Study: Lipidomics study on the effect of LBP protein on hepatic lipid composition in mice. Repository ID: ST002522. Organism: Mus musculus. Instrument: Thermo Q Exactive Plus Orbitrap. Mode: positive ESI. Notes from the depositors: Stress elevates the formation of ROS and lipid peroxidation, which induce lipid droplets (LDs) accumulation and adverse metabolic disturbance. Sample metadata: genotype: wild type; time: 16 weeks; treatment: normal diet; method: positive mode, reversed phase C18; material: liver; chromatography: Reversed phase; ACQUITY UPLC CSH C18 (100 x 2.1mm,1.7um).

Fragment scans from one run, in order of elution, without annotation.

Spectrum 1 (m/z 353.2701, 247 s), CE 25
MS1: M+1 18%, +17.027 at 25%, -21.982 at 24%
80.9483|317
81.0708|495
83.0863|286
90.9775|435
95.0866|580
109.1021|551
123.1176|519
137.1332|321
144.8823|295
161.1325|281
183.1380|281
226.1889|252
279.2321|310
285.2335|251
353.2691|999

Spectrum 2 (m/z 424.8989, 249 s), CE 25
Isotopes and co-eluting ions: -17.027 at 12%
77.9501|91
88.9165|90
90.9777|681
119.8697|90
133.0857|122
220.9350|999
239.1507|110
288.9214|680
296.2065|92
319.3279|109
356.8537|128
422.4762|120

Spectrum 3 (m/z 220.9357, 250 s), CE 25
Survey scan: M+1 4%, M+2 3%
90.9775|999

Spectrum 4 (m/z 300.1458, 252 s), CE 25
89.0607|25
109.1027|23
133.0867|21
258.1320|23
262.3146|20
265.2162|32
300.1461|999

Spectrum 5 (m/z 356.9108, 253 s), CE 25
90.0921|99
90.9776|535
95.0588|68
191.1532|64
220.9353|999
288.9236|428
311.2952|264
342.7729|78

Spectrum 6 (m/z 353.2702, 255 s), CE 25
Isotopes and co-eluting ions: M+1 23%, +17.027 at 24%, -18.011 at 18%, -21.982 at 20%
81.0708|473
83.0867|304
95.0862|449
109.1020|297
121.1015|201
123.1172|315
149.1337|316
164.9205|261
183.1387|327
197.2089|266
233.2290|251
257.1884|232
261.2227|288
279.2328|505
316.6556|240
353.2744|999

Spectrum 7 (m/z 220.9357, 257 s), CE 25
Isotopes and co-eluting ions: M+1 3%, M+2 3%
90.9775|999

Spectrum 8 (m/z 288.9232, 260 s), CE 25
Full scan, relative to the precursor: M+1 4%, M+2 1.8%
90.9776|999
220.9356|511

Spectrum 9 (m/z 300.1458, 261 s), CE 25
89.0605|31
110.9250|25
133.0871|42
133.0996|19
163.9082|23
169.9861|26
195.1212|24
234.9616|38
248.8799|24
265.2173|34
300.1458|999

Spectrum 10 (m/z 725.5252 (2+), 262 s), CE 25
82.2165|127
85.1019|156
87.0455|140
87.6513|128
89.0606|883
107.0540|115
117.0915|140
133.0865|999
177.1127|248
199.1261|170
205.0707|121
221.1399|136
226.5867|428
301.5326|199
301.5638|170
312.0106|123
457.4262|121
916.5375|128

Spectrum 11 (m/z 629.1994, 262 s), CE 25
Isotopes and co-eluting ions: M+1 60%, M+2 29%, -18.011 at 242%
121.0170|130
133.0862|141
223.0643|341
224.0660|185
285.0087|232
299.0631|257
313.2735|666
337.2730|143
353.0127|125
355.0708|598
355.2857|360
356.0711|999
359.0282|211
360.0294|220
371.1040|189
372.1039|309
575.5045|204
593.5129|325

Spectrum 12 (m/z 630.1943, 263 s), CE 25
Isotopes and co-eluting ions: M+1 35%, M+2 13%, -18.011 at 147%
223.0638|490
229.1611|347
287.0073|278
313.2749|284
314.2784|201
355.0710|632
357.0715|999
373.0941|287

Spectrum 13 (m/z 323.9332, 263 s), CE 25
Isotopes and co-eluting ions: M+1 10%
187.8650|644
232.9294|999
306.7697|707

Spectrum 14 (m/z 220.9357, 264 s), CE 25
90.9776|999

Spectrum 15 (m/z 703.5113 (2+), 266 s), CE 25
75.0389|142
82.4871|139
85.1021|151
87.0450|234
89.0608|999
97.5515|118
117.0923|142
133.0867|975
161.5432|143
177.1129|421
184.0756|193
199.1270|238
221.1393|211
230.3322|160
301.5520|127
325.7177|151
356.0710|163

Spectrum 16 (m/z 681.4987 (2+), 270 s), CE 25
78.6712|128
78.7603|128
85.1021|130
87.0448|168
89.0606|999
95.6580|94
113.7787|103
117.0923|130
133.0868|794
177.1131|362
221.1390|156
231.2343|135
329.0988|104
339.4406|122
347.7273|120
608.3957|149
653.7041|120
856.1412|112

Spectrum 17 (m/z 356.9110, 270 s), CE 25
76.9501|95
90.9777|588
95.0869|96
110.9272|105
144.8828|97
220.9354|999
288.9236|451
311.2947|208

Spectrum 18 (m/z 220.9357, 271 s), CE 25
90.9776|999
179.9034|37

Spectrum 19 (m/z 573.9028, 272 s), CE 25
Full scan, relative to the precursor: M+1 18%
89.0814|990
147.9058|932
150.8714|999
362.3038|891
556.9370|889

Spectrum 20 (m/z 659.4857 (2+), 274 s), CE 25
87.0449|122
89.0606|999
94.9487|104
110.9300|139
133.0865|808
166.7785|103
177.1133|404
221.1409|203
229.5733|213
522.8373|138

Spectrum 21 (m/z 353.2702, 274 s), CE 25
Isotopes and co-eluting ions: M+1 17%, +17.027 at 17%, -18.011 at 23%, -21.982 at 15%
81.0709|360
83.0871|224
90.9776|513
95.0865|528
100.9749|269
109.1022|558
121.1020|620
123.1178|347
135.1174|303
137.1333|247
153.1292|259
279.2343|375
306.9078|316
353.2691|999

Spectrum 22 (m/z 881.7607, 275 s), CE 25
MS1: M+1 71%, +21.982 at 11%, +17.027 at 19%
307.9279|41
429.8494|38
577.5213|47
599.4990|73
625.5186|63
881.7581|999

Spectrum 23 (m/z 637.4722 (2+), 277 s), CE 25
77.4423|177
78.6680|173
89.0608|981
110.9327|192
117.0925|235
133.0871|999
152.6828|186
177.1132|602
228.5670|321
319.5643|195
391.0429|206
538.4634|217
709.5908|224

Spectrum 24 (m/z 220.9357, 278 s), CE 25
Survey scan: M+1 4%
90.9776|999

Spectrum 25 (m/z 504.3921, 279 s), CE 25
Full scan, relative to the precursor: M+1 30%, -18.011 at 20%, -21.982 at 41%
201.7770|243
213.1132|670
231.1244|310
295.8464|231
309.8119|252
313.2747|829
469.3514|999

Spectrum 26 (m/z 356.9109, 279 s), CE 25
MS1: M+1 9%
90.9774|554
95.0863|107
220.9357|999
288.9234|345
311.2943|176

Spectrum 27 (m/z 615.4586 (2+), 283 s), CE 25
79.2459|147
85.1019|189
89.0608|999
96.5182|141
98.2517|192
128.3558|171
130.4631|133
133.0864|803
143.0799|160
144.8636|169
177.1128|413
247.2632|150
817.8242|172
1058.6910|178

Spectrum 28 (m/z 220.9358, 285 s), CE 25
90.9775|999

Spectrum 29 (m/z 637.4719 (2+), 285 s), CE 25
78.6658|289
78.6708|218
89.0605|999
98.2660|205
133.0869|947
177.1133|335
221.1388|226
416.3006|237
451.2205|196
554.8082|217

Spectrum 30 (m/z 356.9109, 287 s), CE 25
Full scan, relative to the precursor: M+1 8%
81.0712|71
90.9774|767
95.0862|98
144.8899|80
168.0309|73
220.9355|999
221.8996|67
288.9233|425
311.2959|235

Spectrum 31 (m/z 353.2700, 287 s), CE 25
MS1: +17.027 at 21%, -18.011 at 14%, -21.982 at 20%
80.9476|203
81.0707|467
83.9850|241
87.9182|220
90.9228|223
90.9775|293
95.0863|387
121.1020|386
123.1181|275
127.1131|261
149.1337|219
164.9219|219
191.8639|267
201.2150|208
261.2230|374
279.2325|253
306.9091|357
353.2680|999

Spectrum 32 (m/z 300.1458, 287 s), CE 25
83.0563|22
89.0604|42
95.0861|31
97.1021|23
133.0866|28
169.9861|23
216.9514|41
218.9335|24
234.1130|25
234.9616|44
265.1808|26
265.2142|25
300.1455|999

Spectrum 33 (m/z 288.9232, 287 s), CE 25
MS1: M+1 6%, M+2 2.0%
90.9775|999
220.9354|573

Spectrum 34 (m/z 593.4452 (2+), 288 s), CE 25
89.0604|999
105.5926|235
106.2359|221
133.0868|932
149.0609|242
168.0290|267
177.1137|425
221.1367|275
231.4632|316
585.8322|251
760.0021|265
1112.0967|275

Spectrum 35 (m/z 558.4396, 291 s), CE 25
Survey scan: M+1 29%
110.9163|22
163.1794|28
168.0155|35
256.2646|328
325.3772|21
440.6892|24
452.7448|26
558.4395|999

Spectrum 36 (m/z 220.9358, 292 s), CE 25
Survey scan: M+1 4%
90.9776|999

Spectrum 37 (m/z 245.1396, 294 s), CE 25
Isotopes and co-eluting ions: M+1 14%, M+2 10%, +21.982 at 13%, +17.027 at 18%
83.0865|193
97.1020|489
107.0863|138
111.0448|126
111.0815|108
121.1022|136
125.0969|837
129.0553|132
143.0710|99
147.1179|125
157.1024|116
168.0225|110
171.1022|131
189.1132|999
203.1284|128
227.1289|239
228.9520|116
245.1388|979

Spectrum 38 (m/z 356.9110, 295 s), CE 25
90.9776|654
170.7999|58
220.9352|999
226.8407|150
288.9233|357
311.2964|246
312.3284|73

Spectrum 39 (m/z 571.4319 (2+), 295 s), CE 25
78.6586|200
89.0607|999
98.2569|180
133.0867|848
149.0897|169
177.1128|452
199.1259|195
206.0057|172
230.3372|253
235.3878|160
288.9219|265
315.2052|180

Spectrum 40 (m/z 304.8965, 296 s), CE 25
90.9776|999
110.9299|92
164.9217|85
227.9383|171
230.8799|72
236.9100|77
240.9133|77
300.7274|74

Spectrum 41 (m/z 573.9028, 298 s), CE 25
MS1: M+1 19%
122.9066|460
228.7570|999
305.2227|484
438.9975|580

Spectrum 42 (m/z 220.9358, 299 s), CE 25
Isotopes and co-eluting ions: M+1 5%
90.9776|999

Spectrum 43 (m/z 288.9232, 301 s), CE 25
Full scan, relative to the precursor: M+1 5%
90.9776|999
220.9355|565

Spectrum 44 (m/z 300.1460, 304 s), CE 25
83.8905|23
133.0863|21
135.1180|26
211.1129|21
230.7867|30
246.2280|22
247.1695|20
265.1797|22
265.2171|40
283.1833|23
283.2473|34
300.1456|999

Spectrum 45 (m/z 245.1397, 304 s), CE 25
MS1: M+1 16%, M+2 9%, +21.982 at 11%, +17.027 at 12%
81.0709|218
83.0868|162
97.1022|388
101.1366|105
107.0867|170
111.0806|129
113.9646|176
119.0862|152
123.0816|140
125.0969|882
171.1024|199
175.0988|134
175.1495|148
189.1131|999
191.1080|113
203.1273|135
227.1280|233
245.1382|960

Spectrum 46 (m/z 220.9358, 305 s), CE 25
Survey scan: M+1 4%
90.9777|999

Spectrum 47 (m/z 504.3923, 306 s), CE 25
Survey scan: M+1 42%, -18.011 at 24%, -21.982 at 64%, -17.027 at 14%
75.0213|183
110.9270|197
175.0969|214
184.1237|172
201.8480|156
213.1131|706
230.8495|196
231.1229|408
313.2735|672
348.6912|176
469.3551|999

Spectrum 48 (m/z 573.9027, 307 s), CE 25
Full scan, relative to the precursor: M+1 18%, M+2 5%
96.5170|284
124.6999|302
126.4250|297
221.8671|272
226.9237|956
278.2188|324
301.5431|999

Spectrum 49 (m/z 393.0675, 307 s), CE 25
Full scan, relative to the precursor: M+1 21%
80.9489|999
376.2625|653

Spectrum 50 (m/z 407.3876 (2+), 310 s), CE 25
78.6601|15
90.9775|14
117.3074|13
134.4058|15
162.4864|12
186.6880|15
305.8251|13
407.3872|999

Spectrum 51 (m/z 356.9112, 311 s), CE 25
90.9775|706
95.0865|82
180.2328|70
220.9355|999
229.1194|97
288.9238|382
311.2951|252
321.2079|71

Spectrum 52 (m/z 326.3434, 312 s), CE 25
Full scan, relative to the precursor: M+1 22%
265.8973|33
326.3429|999

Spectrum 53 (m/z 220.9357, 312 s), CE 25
90.9776|999

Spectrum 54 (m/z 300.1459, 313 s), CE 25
81.0710|20
89.0605|34
133.0853|21
164.8674|23
216.9525|34
227.9367|43
234.9626|36
265.1822|33
265.2143|38
280.1609|21
283.1868|20
300.1458|999

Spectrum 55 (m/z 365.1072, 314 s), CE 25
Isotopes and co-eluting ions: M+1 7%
90.9774|45
104.9559|22
113.8606|23
203.0525|47
234.9286|32
365.1055|999

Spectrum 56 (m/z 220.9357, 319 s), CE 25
90.9776|999

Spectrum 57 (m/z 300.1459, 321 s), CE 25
89.0608|23
95.0865|28
169.9864|30
216.9510|29
265.1808|31
265.2159|27
300.1455|999

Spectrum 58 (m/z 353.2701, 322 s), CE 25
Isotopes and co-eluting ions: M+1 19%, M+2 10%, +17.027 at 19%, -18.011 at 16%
80.9488|400
81.0708|493
83.0868|398
90.9780|249
95.0865|568
109.1021|386
110.9288|247
121.1019|331
135.1177|487
275.1989|317
279.2326|281
306.9094|318
353.2670|999

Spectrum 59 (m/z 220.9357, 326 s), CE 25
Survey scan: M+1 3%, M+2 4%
90.9776|999

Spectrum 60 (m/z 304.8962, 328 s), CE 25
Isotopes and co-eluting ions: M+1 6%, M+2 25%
84.0295|54
85.0417|46
90.9776|999
106.9515|107
236.9076|92
240.9138|52
246.9882|57

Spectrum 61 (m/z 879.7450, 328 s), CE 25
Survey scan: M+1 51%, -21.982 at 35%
161.2023|42
207.7775|42
228.7606|63
574.8808|49
577.5104|58
578.5172|52
579.5288|69
597.4844|79
599.4990|60
614.9841|48
879.7418|999

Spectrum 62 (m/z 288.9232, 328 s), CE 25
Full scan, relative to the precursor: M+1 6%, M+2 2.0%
90.9776|999
220.9355|552

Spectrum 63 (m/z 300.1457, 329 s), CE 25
81.0708|20
89.0604|22
95.0861|19
152.0033|20
169.9865|21
216.9529|20
234.9624|21
247.1718|22
265.1766|24
287.2392|24
300.1458|999

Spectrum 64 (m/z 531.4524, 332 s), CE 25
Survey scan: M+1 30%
194.1160|999

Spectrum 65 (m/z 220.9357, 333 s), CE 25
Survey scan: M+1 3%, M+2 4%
90.9776|999

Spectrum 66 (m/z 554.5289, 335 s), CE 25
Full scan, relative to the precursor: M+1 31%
90.9774|160
154.1235|374
171.1497|999
491.4581|525

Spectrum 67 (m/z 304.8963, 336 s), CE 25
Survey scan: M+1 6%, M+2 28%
90.9776|999
236.9086|143

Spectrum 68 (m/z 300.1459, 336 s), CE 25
89.0604|31
95.0867|26
110.9373|20
133.0872|26
169.9865|25
218.9337|22
234.9619|24
265.1814|25
265.2169|36
300.1455|999

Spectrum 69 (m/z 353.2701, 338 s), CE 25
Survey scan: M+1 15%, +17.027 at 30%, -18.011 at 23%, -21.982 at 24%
81.0708|697
83.0863|303
90.9781|380
95.0865|574
109.1024|572
121.1021|401
123.0805|379
123.1173|313
135.1175|322
153.1288|313
164.9220|314
227.2145|478
227.2390|513
251.2416|291
261.2216|363
279.2339|556
306.9114|355
353.2695|999

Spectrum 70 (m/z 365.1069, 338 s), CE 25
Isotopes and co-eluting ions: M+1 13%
75.9105|23
110.9429|34
203.0529|42
268.9233|26
365.1055|999

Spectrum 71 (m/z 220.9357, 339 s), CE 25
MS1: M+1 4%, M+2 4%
90.9775|999

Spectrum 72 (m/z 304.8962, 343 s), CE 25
90.9775|999
135.0661|46
164.9202|64
223.0532|49
236.9081|55

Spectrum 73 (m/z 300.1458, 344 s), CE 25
89.0607|22
133.0864|40
234.9629|38
243.0976|20
265.1794|24
300.1455|999

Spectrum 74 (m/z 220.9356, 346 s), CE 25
81.0708|31
90.9775|999
161.1335|33
